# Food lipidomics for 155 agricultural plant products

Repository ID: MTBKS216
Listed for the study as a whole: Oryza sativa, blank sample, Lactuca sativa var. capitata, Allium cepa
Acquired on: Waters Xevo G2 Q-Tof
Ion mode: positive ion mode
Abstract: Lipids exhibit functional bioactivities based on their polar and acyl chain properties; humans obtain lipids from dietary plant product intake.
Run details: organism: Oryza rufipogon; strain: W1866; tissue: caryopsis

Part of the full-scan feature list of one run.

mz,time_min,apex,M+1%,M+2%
197.149,13.91,7.7e2,-,-
285.168,13.91,7.0e2,-,-
272.152,13.91,5.9e2,-,-
139.077,13.92,1.1e3,-,-
288.181,13.92,1.1e3,-,-
188.960,13.92,1.2e3,-,-
269.137,13.92,9.7e2,-,-
141.092,13.92,9.6e2,-,-
391.284,13.92,8.9e2,-,-
143.072,13.92,6.2e2,-,-
228.198,13.93,1.4e3,-,-
239.129,13.93,1.2e3,-,-
279.162,13.93,8.0e2,-,-
155.069,13.93,8.0e2,-,-
115.077,13.93,8.3e2,-,-
229.146,13.93,1.7e3,-,-
243.127,13.93,7.6e2,-,-
318.191,13.93,6.9e2,-,-
246.169,13.94,7.2e2,-,-
156.111,13.94,8.6e2,-,-
251.189,13.94,8.4e2,-,-
211.099,13.94,6.6e2,-,-
255.124,13.95,9.9e2,-,-
229.108,13.95,9.2e2,-,-
213.110,13.95,9.2e2,-,-
195.139,13.95,7.9e2,-,-
267.120,13.95,6.6e2,-,-
171.094,13.96,6.2e2,-,-
157.087,13.96,1.1e3,-,-
195.128,13.96,6.8e2,-,-
187.099,13.96,8.3e2,-,-
199.131,13.96,5.9e2,-,-
255.162,13.97,1.0e3,-,-
245.141,13.97,8.1e2,-,-
262.169,13.97,6.7e2,-,-
269.134,13.97,8.6e2,-,-
139.051,13.98,1.1e3,-,-
171.103,13.98,9.0e2,-,-
316.183,13.98,6.4e2,-,-
239.161,13.98,6.3e2,-,-
179.108,13.98,7.4e2,-,-
197.118,13.99,9.9e2,-,-
193.121,13.99,9.9e2,-,-
251.187,13.99,9.7e2,-,-
271.153,13.99,9.0e2,-,-
246.169,13.99,9.9e2,-,-
217.109,13.99,7.3e2,-,-
262.158,14.01,1.2e3,-,-
213.115,14.01,1.2e3,-,-
228.199,14.01,1.0e3,-,-
269.138,14.01,8.6e2,-,-
251.165,14.01,6.1e2,-,-
227.202,14.01,1.0e3,-,-
201.117,14.01,8.9e2,-,-
318.194,14.01,8.5e2,-,-
243.125,14.02,6.0e2,-,-
129.104,14.02,7.9e2,-,-
225.147,14.02,7.0e2,-,-
253.141,14.03,9.6e2,-,-
171.108,14.03,8.5e2,-,-
274.165,14.03,7.7e2,-,-
215.129,14.03,7.0e2,-,-
213.150,14.03,8.1e2,-,-
187.100,14.03,7.5e2,-,-
195.103,14.03,7.2e2,-,-
269.169,14.04,7.4e2,-,-
170.135,14.04,6.8e2,-,-
260.150,14.04,1.2e3,-,-
187.138,14.04,9.7e2,-,-
304.176,14.04,7.1e2,-,-
171.132,14.04,6.4e2,-,-
245.140,14.05,9.1e2,-,-
225.117,14.05,9.9e2,-,-
244.157,14.05,9.3e2,-,-
117.092,14.05,7.6e2,-,-
272.152,14.05,7.0e2,26,-
109.065,14.05,6.3e2,-,-
288.181,14.06,9.3e2,-,-
251.185,14.06,9.2e2,-,-
241.147,14.06,8.5e2,-,-
169.122,14.06,7.4e2,-,-
228.196,14.07,1.2e3,-,-
179.107,14.07,7.8e2,-,-
165.092,14.07,7.6e2,-,-
199.098,14.07,7.0e2,-,-
165.122,14.07,6.8e2,-,-
193.157,14.07,6.5e2,-,-
255.159,14.07,1.2e3,-,-
195.140,14.07,9.2e2,17,-
217.114,14.07,5.9e2,-,-
241.142,14.07,1.4e3,-,-
139.047,14.07,1.2e3,-,-
215.024,14.07,6.9e2,-,-
149.024,14.07,6.3e2,-,-
290.157,14.07,6.1e2,-,-
225.112,14.08,1.2e3,-,-
213.146,14.08,1.1e3,-,-
253.155,14.08,6.3e2,-,-
213.114,14.08,1.4e3,-,-
229.142,14.08,1.4e3,-,-
211.099,14.08,1.2e3,-,-
167.070,14.08,6.8e2,-,-
151.106,14.08,6.1e2,-,-
237.147,14.09,8.0e2,-,-
185.080,14.09,6.1e2,-,-
143.070,14.09,6.0e2,-,-
244.162,14.09,8.9e2,-,-
223.134,14.09,6.5e2,-,-
271.156,14.09,6.4e2,-,-
209.153,14.09,6.2e2,-,-
311.182,14.10,6.4e2,-,-
103.955,14.10,1.2e3,-,-
257.139,14.10,9.8e2,-,-
255.122,14.10,8.3e2,-,-
267.164,14.10,1.1e3,-,-
269.134,14.10,1.1e3,-,-
209.118,14.10,1.0e3,-,-
241.146,14.10,8.0e2,-,-
228.196,14.11,1.3e3,-,-
215.123,14.11,6.0e2,-,-
105.954,14.11,5.8e2,-,-
244.156,14.12,9.5e2,-,-
279.153,14.12,6.1e2,-,-
318.187,14.12,8.5e2,-,-
185.119,14.13,1.0e3,-,-
193.123,14.13,8.3e2,-,-
286.164,14.13,7.6e2,-,-
171.102,14.13,1.1e3,-,-
274.167,14.13,1.1e3,-,-
262.168,14.13,9.9e2,-,-
251.182,14.13,8.7e2,-,-
171.150,14.13,1.2e3,-,-
109.103,14.13,1.1e3,-,-
279.163,14.13,9.6e2,-,-
269.137,14.13,9.6e2,-,-
139.077,14.13,7.7e2,-,-
213.154,14.14,9.0e2,-,-
283.152,14.14,8.0e2,-,-
237.153,14.14,6.4e2,-,-
245.139,14.15,8.0e2,-,-
244.157,14.15,7.3e2,-,-
195.134,14.15,7.2e2,-,-
246.172,14.15,9.3e2,-,-
255.196,14.15,5.9e2,-,-
251.189,14.16,9.1e2,-,-
129.102,14.16,8.2e2,-,-
229.145,14.16,1.4e3,-,-
119.090,14.16,8.9e2,-,-
169.125,14.16,7.5e2,-,-
201.110,14.16,6.4e2,-,-
239.165,14.16,9.0e2,-,-
195.104,14.16,7.4e2,-,-
213.147,14.16,7.4e2,-,-
283.159,14.17,6.3e2,-,-
271.163,14.17,6.1e2,-,-
190.951,14.17,7.5e2,-,-
251.128,14.17,6.7e2,-,-
149.024,14.17,5.9e2,-,-
209.120,14.18,8.3e2,-,-
197.111,14.18,7.3e2,-,-
197.153,14.18,8.2e2,-,-
274.168,14.18,8.2e2,-,-
246.171,14.18,7.4e2,-,-
269.142,14.19,9.9e2,-,-
239.128,14.19,8.4e2,-,-
211.100,14.19,7.1e2,-,-
201.119,14.19,6.2e2,-,-
311.141,14.19,6.1e2,-,-
181.087,14.19,9.7e2,-,-
272.155,14.19,8.6e2,-,-
171.104,14.19,8.5e2,-,-
244.152,14.19,6.3e2,-,-
225.113,14.20,1.0e3,-,-
170.129,14.20,1.5e3,-,-
271.157,14.20,6.5e2,-,-
197.121,14.20,6.5e2,-,-
190.957,14.21,1.2e3,-,-
243.123,14.21,6.6e2,-,-
185.120,14.21,8.9e2,-,-
130.161,14.21,7.7e2,-,-
181.123,14.21,7.4e2,-,-
267.123,14.21,7.4e2,-,-
244.160,14.21,7.1e2,-,-
195.099,14.21,5.9e2,-,-
157.086,14.22,1.2e3,-,-
255.123,14.22,5.9e2,-,-
253.178,14.22,1.0e3,-,-
251.184,14.22,9.6e2,-,-
141.089,14.22,8.5e2,-,-
199.098,14.22,7.7e2,-,-
183.105,14.22,1.9e3,-,-
201.114,14.22,1.2e3,-,-
391.280,14.22,7.6e2,-,-
225.110,14.23,9.9e2,-,-
272.150,14.23,9.8e2,-,-
269.175,14.23,6.3e2,-,-
229.143,14.23,1.6e3,-,-
279.160,14.24,9.8e2,-,-
237.146,14.24,9.1e2,-,-
125.096,14.24,8.4e2,-,-
